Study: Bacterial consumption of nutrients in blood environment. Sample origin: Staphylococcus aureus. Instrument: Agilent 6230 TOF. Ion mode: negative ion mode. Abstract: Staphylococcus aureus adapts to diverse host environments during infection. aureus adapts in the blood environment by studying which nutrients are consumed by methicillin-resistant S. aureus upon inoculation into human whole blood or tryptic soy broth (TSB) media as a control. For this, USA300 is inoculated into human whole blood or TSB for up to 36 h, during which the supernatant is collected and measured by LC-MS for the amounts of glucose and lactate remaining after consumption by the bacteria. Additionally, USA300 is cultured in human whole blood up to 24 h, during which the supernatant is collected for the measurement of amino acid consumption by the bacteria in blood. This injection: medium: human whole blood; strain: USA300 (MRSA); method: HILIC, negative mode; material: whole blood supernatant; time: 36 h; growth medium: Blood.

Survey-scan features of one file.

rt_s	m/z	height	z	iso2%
1073	289.938	9.8e3	-	-
1076	246.941	7.1e3	-	-
1076	514.846	6.7e3	-	-
1076	612.839	6.4e3	-	-
1077	211.955	1.2e4	-	-
1077	157.004	7.7e3	-	-
1078	311.904	9.9e3	-	-
1078	468.866	7.3e3	-	-
1079	492.847	6.5e3	-	-
1080	200.939	8.3e3	-	-
1080	388.889	7.3e3	-	-
1081	190.935	7.2e3	-	-
1082	360.901	1.3e4	1	-
1082	422.854	1.1e4	-	-
1082	360.981	7.3e3	-	-
1083	294.910	1.7e4	-	-
1083	222.952	9.7e3	-	-
1083	444.876	8.9e3	-	-
1083	237.950	7.7e3	-	-
1083	324.915	7.3e3	-	-
1083	468.873	7.3e3	-	-
1083	322.918	7.2e3	-	-
1083	544.832	6.5e3	-	-
1083	380.897	6.4e3	-	-
1084	281.004	1.6e4	-	-
1085	257.942	8.2e3	-	-
1085	500.852	7.8e3	-	-
1085	567.860	7.4e3	-	-
1085	377.906	6.4e3	-	-
1086	128.975	1.3e4	-	-
1086	268.902	7.2e3	-	-
1087	498.836	6.4e3	-	-
1088	534.867	1.1e4	-	-
1088	290.931	1.1e4	-	-
1088	460.862	8.0e3	-	-
1088	268.974	6.6e3	-	-
1089	90.147	1.3e4	-	-
1089	354.917	1.1e4	-	-
1089	522.828	1.0e4	-	-
1090	438.879	1.4e4	-	-
1091	252.925	8.6e3	-	-
1091	380.902	6.5e3	-	-
1092	336.913	8.0e3	-	-
1092	266.968	7.8e3	-	-
1093	222.950	9.3e3	-	-
1094	240.928	1.6e4	-	-
1094	582.848	1.1e4	-	-
1094	190.936	6.7e3	-	-
1094	590.801	6.7e3	-	-
1095	308.927	1.0e4	-	-
1095	446.870	9.5e3	-	-
1095	250.958	6.4e3	-	-
1096	284.938	1.3e4	-	-
1096	524.823	7.1e3	-	-
1097	456.891	1.5e4	-	-
1097	393.901	7.2e3	-	-
1097	246.943	6.9e3	-	-
1099	236.947	9.1e3	-	-
1099	514.838	6.7e3	-	-
1100	211.951	1.1e4	-	-
1100	352.917	1.1e4	-	-
1100	233.924	1.0e4	-	-
1100	567.858	7.2e3	-	-
1100	468.867	6.9e3	-	-
1100	443.893	6.4e3	-	-
1101	552.861	8.6e3	-	-
1101	466.871	8.5e3	-	-
1101	344.989	7.8e3	-	-
1101	268.905	6.6e3	-	-
1102	380.897	7.4e3	-	-
1102	482.839	6.6e3	-	-
1103	281.004	1.8e4	-	-
1103	274.999	9.3e3	-	-
1104	1021.663	1.2e4	-	-
1104	420.855	8.6e3	-	-
1104	206.963	6.3e3	-	-
1105	360.899	1.1e4	-	-
1105	354.913	9.8e3	-	-
1105	424.888	7.7e3	-	-
1107	212.950	1.3e4	-	-
1107	460.856	7.1e3	-	-
1108	532.839	1.0e4	-	-
1108	414.892	8.7e3	-	-
1108	268.900	6.7e3	-	-
1109	336.915	9.0e3	-	-
1109	250.953	6.7e3	-	-
1109	536.851	6.6e3	-	-
1110	217.018	8.5e3	-	-
1110	322.921	7.0e3	-	-
1110	344.915	6.9e3	-	-
1111	195.938	1.3e4	-	-
1111	90.146	1.3e4	-	-
1111	257.941	7.8e3	-	-
1111	458.878	6.3e3	-	-
1114	274.943	2.0e4	-	-
1114	290.926	1.0e4	-	-
1114	236.946	9.8e3	-	-
1114	484.874	9.4e3	-	-
1114	265.948	7.9e3	-	-
1115	368.899	1.5e4	-	-
1115	211.953	1.1e4	-	-
1115	252.924	9.1e3	-	-
1117	284.941	1.2e4	-	-
1117	466.873	8.0e3	-	-
1117	268.904	7.0e3	-	-
1118	318.929	1.6e4	-	-
1118	414.890	9.6e3	-	-
1118	468.872	7.8e3	-	-
1118	91.590	7.5e3	-	-
1118	257.937	7.4e3	-	-
1119	582.853	1.0e4	-	-
1119	551.866	8.5e3	-	-
1119	516.834	6.9e3	-	-
1119	171.065	6.8e3	-	-
1119	250.951	6.5e3	-	-
1120	420.862	8.9e3	1	-
1121	234.921	1.1e4	-	-
1122	312.904	1.2e4	-	-
1122	600.803	6.9e3	-	-
1122	628.834	6.8e3	-	-
1123	498.836	6.6e3	-	-
1125	90.148	1.2e4	-	-
1125	289.938	1.1e4	-	-
1125	466.867	7.1e3	-	-
1125	548.838	6.9e3	-	-
1127	567.861	7.8e3	-	-
1127	336.912	7.0e3	-	-
1128	454.868	1.3e4	-	-
1128	284.936	1.2e4	-	-
1128	444.882	9.2e3	-	-
1128	268.906	7.0e3	-	-
1129	276.921	9.6e3	-	-
1129	379.912	6.8e3	-	-
1130	128.971	1.3e4	-	-
1131	90.150	1.2e4	-	-
1131	206.964	8.1e3	-	-
1132	534.868	1.2e4	-	-
1132	352.916	1.1e4	-	-
1132	252.927	1.0e4	-	-
1132	505.881	9.9e3	-	-
1132	582.837	9.5e3	-	-
1132	568.854	8.2e3	-	-
1133	257.943	7.3e3	-	-
1133	322.919	7.3e3	-	-
1133	514.840	6.5e3	-	-
1134	211.930	1.3e4	-	-
1134	386.882	7.0e3	-	-
1135	306.930	7.5e3	-	-
1135	468.871	7.5e3	-	-
1136	211.965	1.4e4	-	-
1136	336.916	8.6e3	-	-
1136	175.966	6.8e3	-	-
1137	157.003	7.3e3	-	-
1137	443.899	6.9e3	-	-
1137	279.924	6.9e3	-	-
1138	294.910	1.7e4	-	-
1138	500.851	7.9e3	-	-
1138	482.830	6.9e3	1	-
1138	536.849	6.5e3	-	-
1138	190.935	6.4e3	-	-
1139	274.942	2.0e4	-	-
1139	1021.647	1.2e4	-	-
1139	528.835	6.7e3	-	-
1140	289.933	1.1e4	-	-
1141	582.845	1.1e4	-	-
1141	424.884	9.4e3	-	-
1141	200.939	9.3e3	-	-
1141	388.887	8.5e3	-	-
1141	340.911	8.0e3	-	-
1143	237.950	7.3e3	-	-
1143	380.901	6.5e3	-	-
1145	536.858	7.2e3	-	-
1145	246.940	7.1e3	-	-
1145	476.852	6.3e3	-	-
1146	460.858	7.7e3	-	-
1146	551.871	7.1e3	-	-
1147	266.966	6.7e3	-	-
1148	360.899	1.3e4	-	-
1148	211.951	1.2e4	-	-
1148	268.902	7.9e3	-	-
1148	322.920	7.8e3	-	-
1150	212.951	1.5e4	-	-
1150	612.826	6.5e3	-	-
1150	516.835	6.3e3	-	-
1151	116.956	9.2e3	-	-
1151	344.918	7.4e3	-	-
1151	612.838	6.6e3	-	-
1152	420.858	9.3e3	-	-
1152	464.846	7.0e3	-	-
1152	514.850	6.3e3	-	-
1153	318.932	1.8e4	-	-
1153	444.882	9.7e3	-	-
1155	422.858	1.1e4	-	-
1155	460.852	6.4e3	-	-
1156	532.835	9.2e3	-	-
1157	420.862	8.3e3	1	-
1157	552.864	7.8e3	-	-
1158	290.932	1.1e4	-	-
1158	446.870	1.0e4	-	-
1158	424.887	9.5e3	-	-
1158	380.895	7.4e3	-	-
1158	322.918	7.4e3	-	-
1158	268.906	6.6e3	-	-
1159	335.914	1.3e4	-	-
1159	413.908	8.3e3	-	-
1159	393.900	7.2e3	-	-
1159	379.906	6.3e3	-	-
1159	458.880	6.3e3	-	-
1160	155.005	1.9e4	-	-
1161	336.914	8.4e3	-	-
1161	145.048	6.9e3	-	-
1161	548.836	6.9e3	1	-
1162	289.937	1.1e4	-	-
1162	354.912	9.4e3	-	-
1162	453.870	7.5e3	-	-
1163	276.923	1.1e4	-	-
1163	157.003	7.2e3	-	-
1163	266.970	7.2e3	-	-
1164	1021.662	1.2e4	-	-
1164	440.873	1.1e4	-	-
1164	359.915	9.3e3	-	-
1164	452.864	8.1e3	-	-
1165	338.898	8.4e3	-	-
1165	464.844	7.4e3	-	-
1165	206.962	7.3e3	-	-
1165	498.837	7.0e3	-	-
1166	168.981	1.1e4	-	-
1166	414.885	8.8e3	-	-
1167	90.149	1.2e4	-	-
1167	236.940	7.9e3	-	-
1168	468.867	7.5e3	-	-
1169	424.879	7.8e3	-	-
1169	340.910	7.6e3	-	-
1169	466.873	7.3e3	-	-
1169	380.898	6.8e3	-	-
1170	552.856	8.1e3	-	-
1170	536.855	7.2e3	-	-
1170	514.836	6.5e3	-	-
1171	236.945	9.4e3	-	-
1171	460.851	7.6e3	-	-
1171	265.949	7.5e3	-	-
1172	258.920	1.1e4	-	-
1172	352.911	9.9e3	-	-
1172	252.921	9.5e3	-	-
1172	319.903	8.9e3	-	-
1172	360.980	7.5e3	-	-
1172	206.965	6.4e3	-	-
1173	460.860	7.2e3	-	-
1173	266.964	6.6e3	-	-
1177	452.861	7.6e3	-	-
1177	568.857	7.3e3	-	-
1177	612.831	6.8e3	-	-
1178	484.873	1.0e4	-	-
1178	344.989	8.3e3	-	-
1178	336.911	8.3e3	-	-
1179	335.918	1.3e4	-	-
1179	338.893	8.6e3	-	-
1179	482.832	7.1e3	-	-
1180	440.875	9.6e3	-	-
1180	414.892	9.5e3	-	-
1180	592.794	7.8e3	-	-
1180	544.832	6.7e3	-	-
1181	352.915	1.2e4	-	-
1181	1038.008	9.3e3	-	-
1181	436.878	9.0e3	-	-
1181	468.872	7.0e3	-	-
1182	257.939	7.2e3	-	-
1183	1021.658	1.2e4	-	-
1183	246.939	6.7e3	-	-
1183	319.907	6.4e3	-	-
1184	582.840	9.8e3	-	-
1184	279.926	7.6e3	-	-
1186	236.947	9.0e3	-	-
1186	190.938	7.5e3	-	-
1186	393.900	7.1e3	-	-
1187	128.976	1.6e4	-	-
1187	420.857	9.2e3	1	-
1187	257.934	8.3e3	-	-
1187	644.838	8.0e3	-	-
1187	306.931	7.1e3	-	-
1187	324.915	6.3e3	-	-
1189	551.867	7.4e3	-	-
1189	133.954	6.4e3	-	-
1191	212.951	1.6e4	-	-
1191	444.878	9.5e3	-	-
1191	205.963	8.0e3	-	-
1192	368.899	1.5e4	-	-
1192	284.941	1.3e4	-	-
1192	275.000	1.0e4	-	-
1192	190.933	7.0e3	-	-
1193	506.869	1.2e4	-	-
1193	360.978	6.4e3	-	-
1193	324.918	6.3e3	-	-
1193	377.906	6.3e3	-	-
1194	289.939	1.0e4	-	-
1194	518.827	6.5e3	-	-
1194	612.831	6.4e3	-	-
1195	175.963	6.3e3	-	-
1196	252.922	9.4e3	-	-
1196	157.004	7.5e3	-	-
1196	544.830	6.2e3	-	-
1198	322.917	7.4e3	-	-
1198	380.899	7.3e3	-	-
1198	460.855	7.0e3	-	-
1200	354.913	1.1e4	-	-
1200	448.862	7.7e3	-	-
1200	237.950	6.6e3	-	-
1201	289.932	1.1e4	-	-
1201	386.881	7.3e3	-	-
1202	312.903	1.2e4	-	-
1203	211.949	1.2e4	-	-
1203	252.928	9.3e3	-	-
1203	466.870	7.8e3	-	-
1203	268.902	7.6e3	-	-
1203	246.942	7.3e3	-	-
1204	354.919	1.1e4	-	-
1204	217.018	9.3e3	-	-
1204	538.824	6.4e3	-	-
1205	258.918	1.1e4	-	-
1205	644.832	7.3e3	-	-
1206	368.898	1.5e4	-	-
1206	360.896	1.1e4	-	-
1206	422.857	1.0e4	-	-
1206	338.895	8.4e3	-	-
1206	344.989	7.8e3	-	-
1206	443.895	7.4e3	-	-
1207	274.945	2.0e4	-	-
1207	111.878	1.1e4	-	-
1207	206.963	7.7e3	-	-
1207	482.838	6.8e3	-	-
1208	322.914	6.9e3	-	-
1208	306.931	6.7e3	-	-
1209	190.938	7.6e3	-	-
1210	436.882	1.1e4	1	-
1210	420.857	1.1e4	-	-
1210	468.868	7.8e3	-	-
1210	548.839	7.7e3	-	-
1211	335.916	1.3e4	-	-
1212	1021.656	1.3e4	-	-
1212	524.821	8.3e3	-	-
1212	257.937	8.0e3	-	-
1212	580.784	6.7e3	-	-
1213	414.888	8.6e3	-	-
1213	157.004	7.5e3	-	-
1215	446.870	9.2e3	-	-
1215	252.920	8.3e3	-	-
1215	393.900	7.6e3	-	-
1215	500.847	7.5e3	-	-
1216	240.930	1.8e4	-	-
1216	299.933	1.1e4	-	-
1216	552.861	8.8e3	-	-
1217	266.970	8.7e3	-	-
1217	528.835	6.8e3	-	-
1218	335.918	1.5e4	-	-
1218	283.938	8.4e3	-	-
1218	500.852	7.7e3	-	-
1218	91.578	6.7e3	-	-
1219	284.938	1.3e4	-	-
1219	340.909	6.4e3	-	-
1220	214.025	1.0e4	-	-
1220	236.946	7.7e3	-	-
1220	360.978	6.8e3	-	-
1221	111.874	1.1e4	-	-
1224	506.870	1.2e4	-	-
1224	448.864	7.5e3	-	-
1225	252.925	9.0e3	-	-
1225	257.935	7.4e3	-	-
1226	420.857	9.0e3	-	-
1227	290.929	1.2e4	-	-
1227	380.893	7.4e3	-	-
1227	319.909	6.5e3	-	-
1227	429.899	6.4e3	-	-
1228	274.942	2.0e4	-	-
1228	90.152	1.2e4	-	-
1228	420.847	9.9e3	-	-
1228	306.930	6.8e3	-	-
1229	468.872	7.4e3	-	-
1229	237.949	6.6e3	-	-
1230	358.915	1.7e4	-	-
1230	252.922	8.3e3	-	-
1230	246.939	7.2e3	-	-
1231	335.912	1.4e4	-	-
1232	236.946	9.6e3	-	-
1233	444.882	9.5e3	-	-
1233	338.897	8.4e3	-	-
1233	568.854	8.2e3	-	-
1233	536.852	7.6e3	-	-
1233	173.956	6.6e3	-	-
1234	340.911	7.8e3	-	-
1234	460.855	6.5e3	-	-
1235	482.831	7.5e3	-	-
1235	612.833	7.1e3	-	-
1236	274.940	1.8e4	-	-
1236	257.941	7.6e3	-	-
1239	212.952	1.5e4	-	-
1239	90.146	1.3e4	-	-
1239	436.880	1.0e4	-	-
1239	274.997	8.2e3	-	-
1239	322.921	6.8e3	-	-
1239	564.819	6.3e3	-	-
